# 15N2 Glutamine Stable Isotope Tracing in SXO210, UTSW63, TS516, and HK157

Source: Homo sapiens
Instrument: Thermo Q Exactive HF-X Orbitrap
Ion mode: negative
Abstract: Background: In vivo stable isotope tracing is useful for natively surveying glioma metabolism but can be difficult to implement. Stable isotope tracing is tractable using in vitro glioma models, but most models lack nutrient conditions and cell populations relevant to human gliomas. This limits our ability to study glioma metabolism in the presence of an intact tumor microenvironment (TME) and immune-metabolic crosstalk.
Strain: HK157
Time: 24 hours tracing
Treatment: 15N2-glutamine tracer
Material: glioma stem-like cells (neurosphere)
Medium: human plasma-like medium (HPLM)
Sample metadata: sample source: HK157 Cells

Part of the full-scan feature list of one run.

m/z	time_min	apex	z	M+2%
110.025	7.93	3.5e4	-	-
114.019	7.95	1.9e5	-	-
191.001	7.95	7.0e4	-	-
140.986	7.95	6.3e4	-	-
155.038	7.95	4.7e4	-	-
318.876	7.95	3.3e4	-	-
76.970	7.97	2.3e5	-	-
174.954	7.97	1.5e5	-	-
300.094	7.97	6.6e4	-	-
234.921	7.97	4.8e4	-	-
270.935	7.97	4.7e4	-	-
299.097	7.97	4.3e4	-	-
176.983	7.97	3.6e4	-	-
191.002	7.99	1.6e5	-	-
118.969	7.99	1.3e5	-	-
216.024	7.99	9.2e4	-	-
155.005	7.99	7.6e4	-	-
156.005	7.99	7.5e4	-	-
190.002	7.99	7.0e4	-	-
114.032	7.99	6.0e4	-	-
222.936	7.99	5.0e4	-	-
141.048	7.99	5.0e4	-	-
165.059	7.99	3.4e4	-	-
210.987	7.99	3.3e4	-	-
132.043	8.01	5.7e5	-	-
189.005	8.01	5.1e5	-	-
113.035	8.01	3.9e5	-	-
153.028	8.01	1.9e5	-	-
213.049	8.01	1.8e5	-	-
285.081	8.01	1.0e5	-	-
311.109	8.01	7.4e4	-	-
238.910	8.01	6.2e4	-	-
95.025	8.01	5.7e4	-	-
156.965	8.01	3.8e4	-	-
118.951	8.01	3.4e4	-	-
155.010	8.01	3.3e4	-	-
337.898	8.01	3.2e4	-	-
116.972	8.03	3.9e5	-	-
242.052	8.03	1.4e5	-	-
243.029	8.03	1.2e5	-	-
246.981	8.03	1.0e5	-	-
316.879	8.03	7.9e4	-	-
305.011	8.03	6.8e4	-	-
96.977	8.03	6.2e4	-	-
302.947	8.03	5.9e4	-	-
186.998	8.03	5.6e4	-	-
170.012	8.03	5.6e4	-	-
278.929	8.03	5.4e4	-	-
251.005	8.03	5.4e4	-	-
196.983	8.03	5.4e4	-	-
110.940	8.03	5.2e4	-	-
235.031	8.03	5.1e4	-	-
286.916	8.03	4.9e4	-	-
115.016	8.03	4.7e4	-	-
127.001	8.03	4.6e4	-	-
302.890	8.03	4.5e4	-	-
328.984	8.03	3.6e4	-	-
286.973	8.03	3.5e4	-	-
407.902	8.03	3.4e4	-	-
232.924	8.05	4.6e5	-	-
231.018	8.05	4.0e5	-	-
232.979	8.05	2.5e5	-	-
220.944	8.05	1.3e5	-	-
156.028	8.05	1.2e5	-	-
288.909	8.05	9.9e4	-	-
247.990	8.05	9.6e4	-	-
233.924	8.05	9.5e4	-	-
204.970	8.05	7.5e4	-	-
236.918	8.05	6.6e4	-	-
75.022	8.05	6.5e4	-	-
155.947	8.05	6.3e4	-	-
204.913	8.05	6.2e4	-	-
254.961	8.05	6.0e4	-	-
313.931	8.05	5.6e4	-	-
418.901	8.05	5.4e4	-	-
456.857	8.05	5.1e4	-	-
362.906	8.05	5.0e4	-	-
169.001	8.05	4.4e4	-	-
181.072	8.05	4.2e4	-	-
87.020	8.05	4.1e4	-	-
212.928	8.05	4.0e4	-	-
268.901	8.05	4.0e4	-	-
310.902	8.05	3.9e4	-	-
228.984	8.05	3.4e4	-	-
280.903	8.05	3.2e4	-	-
104.035	8.07	4.5e5	-	-
173.957	8.07	3.1e5	1	-
166.054	8.07	2.8e5	-	-
76.970	8.07	2.6e5	-	-
286.912	8.07	2.4e5	-	-
262.955	8.07	1.2e5	-	-
340.924	8.07	1.1e5	-	-
95.980	8.07	9.8e4	-	-
220.887	8.07	9.3e4	-	-
287.911	8.07	5.4e4	-	-
86.025	8.07	5.3e4	-	-
344.958	8.07	5.1e4	-	-
280.957	8.07	4.8e4	-	-
356.898	8.07	4.6e4	-	-
156.944	8.07	4.3e4	-	-
440.883	8.07	3.7e4	-	-
339.199	8.07	3.5e4	-	-
297.153	8.07	3.5e4	-	-
235.953	8.09	1.8e5	-	-
168.985	8.09	1.0e5	-	-
94.998	8.09	5.0e4	-	-
182.032	8.11	6.4e4	-	-
223.020	8.11	4.9e4	-	-
305.045	8.11	4.6e4	-	-
664.118	8.11	4.5e4	-	-
335.902	8.11	3.8e4	-	-
386.977	8.11	3.5e4	-	-
379.908	8.11	3.4e4	-	-
239.060	8.11	3.3e4	-	-
154.026	8.13	6.0e5	-	-
122.985	8.13	2.0e5	-	-
244.059	8.13	1.3e5	-	-
72.009	8.13	1.0e5	-	-
218.035	8.13	7.5e4	-	-
138.982	8.13	7.5e4	-	-
351.037	8.13	6.6e4	-	-
204.988	8.13	5.8e4	-	-
432.043	8.13	4.9e4	-	-
410.061	8.13	4.8e4	-	-
164.035	8.13	4.5e4	-	-
154.928	8.13	4.1e4	-	-
269.212	8.13	4.0e4	-	-
220.032	8.13	4.0e4	-	-
176.056	8.13	3.9e4	-	-
267.027	8.13	3.7e4	-	-
173.045	8.13	3.7e4	-	-
349.023	8.13	3.4e4	-	-
203.067	8.15	3.0e5	-	-
284.098	8.15	2.8e5	-	-
366.014	8.15	2.6e5	1	-
182.059	8.15	2.0e5	-	-
161.994	8.15	1.6e5	-	-
169.030	8.15	1.3e5	-	-
178.972	8.15	1.1e5	-	-
401.991	8.15	9.2e4	-	-
95.976	8.15	6.6e4	-	-
511.124	8.15	6.2e4	-	-
275.054	8.15	5.5e4	-	-
119.059	8.15	5.4e4	-	-
85.004	8.15	5.0e4	-	-
143.046	8.15	4.3e4	-	-
329.055	8.17	3.2e5	-	-
350.040	8.17	2.9e5	-	-
231.060	8.17	2.3e5	-	-
278.000	8.17	2.2e5	-	-
273.086	8.17	1.6e5	-	-
186.038	8.17	1.5e5	-	-
386.017	8.17	1.1e5	-	-
288.066	8.17	1.1e5	-	-
346.056	8.17	9.2e4	-	-
254.078	8.17	8.8e4	-	-
189.013	8.17	6.6e4	-	-
160.007	8.17	6.5e4	-	-
210.088	8.17	6.3e4	-	-
384.834	8.17	6.3e4	-	-
228.099	8.17	6.2e4	-	-
384.986	8.17	5.9e4	-	-
76.520	8.17	5.2e4	-	-
163.991	8.17	4.9e4	-	-
549.080	8.17	4.3e4	-	-
388.014	8.17	3.9e4	-	-
673.099	8.17	3.7e4	-	-
202.012	8.17	3.3e4	-	-
99.007	8.19	2.0e5	-	-
345.029	8.19	1.6e5	1	-
105.032	8.19	1.6e5	-	-
245.078	8.19	1.2e5	-	-
168.949	8.19	1.0e5	-	-
285.986	8.19	8.4e4	-	-
168.993	8.19	7.8e4	-	-
367.011	8.19	6.5e4	-	-
381.988	8.19	6.2e4	-	-
448.017	8.19	5.6e4	-	-
387.996	8.19	4.7e4	-	-
695.080	8.19	4.4e4	-	-
144.028	8.19	4.1e4	-	-
236.105	8.19	3.6e4	-	-
181.015	8.20	1.7e5	-	-
410.050	8.20	6.2e4	-	-
225.019	8.20	4.2e4	-	-
140.986	8.20	3.8e4	-	-
299.025	8.20	3.2e4	-	-
103.053	8.22	6.4e5	-	-
174.088	8.22	5.1e5	1	-
131.082	8.22	4.5e5	-	-
157.050	8.22	4.0e4	-	-
146.048	8.24	2.2e5	-	-
129.038	8.24	1.4e5	-	-
535.049	8.24	1.3e5	1	-
146.055	8.24	1.3e5	-	-
320.011	8.24	1.1e5	-	-
519.075	8.24	9.7e4	-	-
143.035	8.24	8.8e4	-	-
513.067	8.24	7.9e4	-	-
185.118	8.24	5.0e4	-	-
187.061	8.24	5.0e4	-	-
240.062	8.24	4.9e4	-	-
351.094	8.24	4.4e4	-	-
184.001	8.26	3.8e5	-	-
204.004	8.26	1.9e5	-	-
250.019	8.26	1.9e5	-	-
225.986	8.26	1.5e5	-	-
497.093	8.26	9.9e4	-	-
385.112	8.26	8.7e4	-	-
327.997	8.26	8.4e4	-	-
321.028	8.26	7.0e4	-	-
153.998	8.26	6.8e4	-	-
409.945	8.26	6.3e4	-	-
251.016	8.26	6.3e4	-	-
528.080	8.26	6.1e4	-	-
343.123	8.26	6.1e4	-	-
139.007	8.26	5.7e4	-	-
348.039	8.26	5.2e4	-	-
214.009	8.26	4.9e4	-	-
219.978	8.26	4.8e4	-	-
159.031	8.26	4.7e4	-	-
375.019	8.28	5.9e5	1	-
337.063	8.28	5.8e5	1	11
353.037	8.28	5.1e5	-	-
331.055	8.28	4.5e5	-	-
359.045	8.28	4.3e5	-	-
376.016	8.28	4.1e5	-	-
338.060	8.28	4.1e5	-	-
354.034	8.28	4.0e5	-	-
250.031	8.28	3.2e5	-	-
360.042	8.28	2.9e5	-	-
390.992	8.28	2.6e5	-	-
332.052	8.28	2.5e5	-	-
231.023	8.28	2.1e5	-	-
369.010	8.28	1.7e5	-	-
184.998	8.28	1.4e5	-	-
224.860	8.28	1.4e5	-	-
544.054	8.28	1.0e5	-	-
545.051	8.28	9.2e4	-	-
370.008	8.28	8.6e4	-	-
281.978	8.28	8.2e4	-	-
244.023	8.28	8.1e4	-	-
232.020	8.28	7.3e4	-	-
205.001	8.28	6.8e4	-	-
367.052	8.28	6.6e4	-	-
206.001	8.28	5.7e4	-	-
356.032	8.28	5.5e4	-	-
172.042	8.28	5.2e4	-	-
193.035	8.28	4.4e4	-	-
261.073	8.28	4.2e4	-	-
175.061	8.28	4.1e4	-	-
115.921	8.28	4.1e4	-	-
142.004	8.28	4.0e4	-	-
339.200	8.28	3.8e4	-	-
252.016	8.28	3.8e4	-	-
514.064	8.28	3.6e4	-	-
170.012	8.28	3.3e4	-	-
185.154	8.28	3.3e4	-	-
228.049	8.30	1.8e5	-	-
391.990	8.30	1.8e5	-	-
100.040	8.30	1.1e5	-	-
241.960	8.30	1.1e5	-	-
249.023	8.30	5.6e4	-	-
114.936	8.30	4.7e4	-	-
214.981	8.30	3.8e4	-	-
88.048	8.30	3.7e4	-	-
361.039	8.30	3.7e4	-	-
401.960	8.30	3.6e4	-	-
266.005	8.32	3.7e5	-	-
251.028	8.32	1.2e5	-	-
163.061	8.32	1.1e5	-	-
267.002	8.32	1.1e5	-	-
116.928	8.32	1.0e5	-	-
305.997	8.32	7.1e4	-	-
290.023	8.32	6.6e4	-	-
96.977	8.32	6.3e4	-	-
208.020	8.32	5.9e4	-	-
199.170	8.32	5.9e4	-	-
209.030	8.32	4.9e4	-	-
160.061	8.36	1.9e5	-	-
334.125	8.36	1.6e5	-	-
301.065	8.36	9.8e4	-	-
302.062	8.36	7.0e4	-	-
401.130	8.36	4.5e4	-	-
260.918	8.36	3.8e4	-	-
456.857	8.38	5.6e4	-	-
101.058	8.38	5.1e4	-	-
94.925	8.38	4.0e4	-	-
101.080	8.38	3.9e4	-	-
132.025	8.38	3.4e4	-	-
384.834	8.40	5.6e4	-	-
154.012	8.42	5.0e5	-	-
89.037	8.42	4.0e5	-	-
213.005	8.42	3.8e5	-	-
115.003	8.42	3.2e5	-	-
287.049	8.42	3.0e5	-	-
236.015	8.42	2.3e5	-	-
288.046	8.42	1.5e5	-	-
155.009	8.42	1.2e5	-	-
252.986	8.42	1.1e5	-	-
71.014	8.42	9.0e4	-	-
214.033	8.42	8.3e4	-	-
267.963	8.42	7.4e4	-	-
217.007	8.42	6.9e4	-	-
189.989	8.42	6.8e4	-	-
237.012	8.42	6.7e4	-	-
346.987	8.42	6.6e4	-	-
428.026	8.42	5.4e4	-	-
331.013	8.42	4.8e4	-	-
227.945	8.42	4.2e4	-	-
395.930	8.42	4.1e4	-	-
195.906	8.42	3.8e4	-	-
144.030	8.42	3.6e4	-	-
333.992	8.42	3.4e4	-	-
251.989	8.44	2.4e5	-	-
114.019	8.44	1.9e5	-	-
169.986	8.44	1.1e5	-	-
101.062	8.44	8.0e4	-	-
429.058	8.44	7.0e4	-	-
211.971	8.44	5.6e4	-	-
291.981	8.44	4.9e4	-	-
157.062	8.44	4.5e4	-	-
272.032	8.44	4.4e4	-	-
218.011	8.44	3.9e4	-	-
339.927	8.46	6.9e4	-	-
160.949	8.46	5.5e4	-	-
119.011	8.46	5.1e4	-	-
140.985	8.46	4.8e4	-	-
85.004	8.46	4.3e4	-	-
109.040	8.46	3.7e4	-	-
94.964	8.46	3.5e4	-	-
318.018	8.46	3.4e4	-	-
101.042	8.46	3.3e4	-	-
538.860	8.47	3.8e4	-	-
142.929	8.47	3.4e4	-	-
368.919	8.47	3.2e4	-	-
366.986	8.49	3.4e5	1	9
128.010	8.49	1.8e5	-	-
291.083	8.49	1.6e5	-	-
168.993	8.49	6.3e4	-	-
170.046	8.49	6.3e4	-	-
333.023	8.49	6.2e4	-	-
92.928	8.49	4.4e4	-	-
488.982	8.49	4.4e4	-	-
126.905	8.49	3.4e4	-	-
448.989	8.51	1.5e5	-	-
346.993	8.51	1.1e5	-	-
168.985	8.51	9.0e4	-	-
384.960	8.51	8.9e4	-	-
218.067	8.51	8.4e4	-	-
118.969	8.51	7.4e4	-	-
286.974	8.51	5.6e4	-	-
337.898	8.51	5.0e4	-	-
238.910	8.51	4.4e4	-	-
80.012	8.51	4.0e4	-	-
165.014	8.51	3.8e4	-	-
130.957	8.51	3.7e4	-	-
156.944	8.51	3.6e4	-	-
210.931	8.53	3.1e5	-	-
232.924	8.53	2.9e5	-	-
313.053	8.53	1.9e5	-	-
433.015	8.53	1.8e5	-	-
174.954	8.53	1.6e5	-	-
215.067	8.53	1.4e5	-	-
286.912	8.53	1.1e5	-	-
220.887	8.53	9.5e4	-	-
302.947	8.53	7.7e4	-	-
344.005	8.53	6.2e4	-	-
362.906	8.53	5.5e4	-	-
292.891	8.53	5.4e4	-	-
280.957	8.53	5.3e4	-	-
280.903	8.53	5.1e4	-	-
464.963	8.53	4.9e4	-	-
237.049	8.53	4.3e4	-	-
418.901	8.53	4.2e4	-	-
176.983	8.53	3.9e4	-	-
384.893	8.53	3.9e4	-	-
318.864	8.53	3.4e4	-	-
407.902	8.53	3.2e4	-	-
188.056	8.55	5.7e5	-	-
258.921	8.55	3.1e5	-	-
232.979	8.55	2.1e5	-	-
154.947	8.57	5.1e5	-	-
173.957	8.57	1.9e5	1	-
116.972	8.57	1.8e5	-	-
378.880	8.57	3.8e4	-	-
172.953	8.57	3.6e4	-	-
146.966	8.57	3.6e4	-	-
211.931	8.57	3.2e4	-	-
233.924	8.59	4.9e4	-	-
180.952	8.59	4.3e4	-	-
179.056	8.61	3.4e5	-	-
165.059	8.61	7.0e4	-	-
173.045	8.61	5.7e4	-	-
384.834	8.61	5.0e4	-	-
231.062	8.61	4.9e4	-	-
313.931	8.61	4.9e4	-	-
140.986	8.61	4.5e4	-	-
96.977	8.61	4.5e4	-	-
87.045	8.63	6.4e5	-	-
